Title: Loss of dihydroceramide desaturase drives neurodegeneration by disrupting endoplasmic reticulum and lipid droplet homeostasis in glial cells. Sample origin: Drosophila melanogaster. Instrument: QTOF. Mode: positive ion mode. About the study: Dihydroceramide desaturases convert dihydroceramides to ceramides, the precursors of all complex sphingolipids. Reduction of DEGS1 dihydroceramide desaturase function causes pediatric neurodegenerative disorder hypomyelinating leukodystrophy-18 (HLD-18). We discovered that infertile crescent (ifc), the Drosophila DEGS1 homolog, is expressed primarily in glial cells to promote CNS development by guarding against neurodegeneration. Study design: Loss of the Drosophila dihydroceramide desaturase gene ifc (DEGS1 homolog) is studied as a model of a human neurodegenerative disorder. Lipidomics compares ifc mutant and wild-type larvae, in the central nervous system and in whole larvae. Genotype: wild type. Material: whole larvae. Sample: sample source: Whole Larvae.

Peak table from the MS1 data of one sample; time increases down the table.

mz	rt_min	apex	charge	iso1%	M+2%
317.241	7.77	2.3e3	-	-	-
716.552	7.77	1.3e3	-	-	-
343.147	7.78	1.7e3	-	-	-
427.305	7.81	5.7e3	1	20	-
563.265	7.81	4.3e3	1	40	-
320.256	7.81	2.0e3	-	-	-
422.348	7.81	1.5e3	-	-	-
403.233	7.82	5.5e3	1	25	-
201.103	7.82	3.0e3	-	-	-
123.091	7.82	2.0e3	-	-	-
490.338	7.82	2.0e3	1	35	-
276.196	7.82	1.8e3	-	-	-
361.223	7.82	1.6e3	-	-	-
113.081	7.82	1.5e3	-	-	-
310.237	7.82	1.5e3	-	-	-
152.107	7.83	1.4e3	-	-	-
280.264	7.84	3.4e3	-	-	-
288.912	7.84	1.9e3	-	-	-
296.259	7.85	4.5e3	1	24	-
256.264	7.86	4.9e3	1	21	-
482.324	7.86	4.1e3	1	28	-
427.316	7.86	2.2e3	-	-	-
170.118	7.86	1.6e3	-	-	-
632.789	7.86	1.3e3	-	-	-
354.336	7.87	2.2e3	1	33	-
434.846	7.88	2.0e3	-	-	-
456.829	7.88	1.4e3	-	-	-
440.410	7.90	8.2e3	1	31	-
672.525	7.91	1.3e3	1	42	-
369.257	7.93	1.9e3	-	-	-
326.306	7.96	1.8e3	-	-	-
453.229	7.96	1.8e3	-	-	-
369.257	8.01	2.8e3	-	-	-
266.244	8.01	2.6e3	1	24	-
628.499	8.01	1.8e3	1	41	-
439.213	8.01	1.4e3	-	-	-
239.225	8.11	8.9e3	-	-	-
584.473	8.14	2.4e3	-	-	-
227.207	8.16	1.4e3	-	-	-
541.367	8.17	1.4e3	1	44	-
